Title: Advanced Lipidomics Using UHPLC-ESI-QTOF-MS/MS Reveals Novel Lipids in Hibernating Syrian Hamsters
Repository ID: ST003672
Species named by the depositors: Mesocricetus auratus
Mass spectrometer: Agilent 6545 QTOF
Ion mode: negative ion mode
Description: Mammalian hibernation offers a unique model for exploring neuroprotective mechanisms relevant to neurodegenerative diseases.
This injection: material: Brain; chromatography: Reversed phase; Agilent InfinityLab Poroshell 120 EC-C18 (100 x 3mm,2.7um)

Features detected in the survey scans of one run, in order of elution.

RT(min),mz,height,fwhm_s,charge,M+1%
6.85,403.357,7.2e2,5,-,-
6.86,735.496,7.2e2,7,1,66
6.86,176.949,5.8e2,14,-,-
6.86,439.321,5.9e2,23,-,-
6.87,168.972,2.1e3,57,-,-
6.87,832.560,1.9e3,6,-,-
6.87,228.938,7.9e2,18,-,-
6.88,98.939,6.0e2,15,-,-
6.88,158.938,4.9e2,8,-,-
6.89,65.002,9.1e2,7,-,-
6.89,767.482,5.5e2,6,-,-
6.90,170.833,7.0e2,37,-,-
6.91,637.525,4.9e2,6,-,-
6.92,639.492,5.6e2,7,-,-
6.92,185.154,4.9e2,11,-,-
6.93,918.540,6.9e2,8,-,-
6.93,482.298,4.9e2,10,-,-
6.94,636.520,1.0e3,7,-,-
6.94,858.576,8.8e2,8,-,-
6.95,941.003,2.4e3,169,-,-
6.95,999.539,6.6e2,7,-,-
6.95,917.536,1.0e3,9,-,-
6.96,723.496,1.7e3,5,1,39
6.97,89.024,7.3e2,11,-,-
6.97,859.579,5.9e2,7,-,-
6.97,742.538,6.2e2,5,1,42
6.98,909.549,2.4e3,6,1,45
6.98,80.963,5.6e2,13,-,-
6.98,850.572,5.5e2,13,1,65
6.99,780.517,5.2e2,5,-,-
6.99,455.277,5.2e2,13,-,-
7.00,110.007,6.5e2,5,-,-
7.00,352.998,5.9e2,28,-,-
7.01,183.005,6.7e2,18,-,-
7.01,253.082,6.2e2,22,-,-
7.01,695.545,6.5e2,13,-,-
7.01,120.039,5.5e2,23,-,-
7.03,146.967,1.0e3,12,-,-
7.03,319.230,5.6e2,16,-,-
7.03,142.020,5.2e2,45,-,-
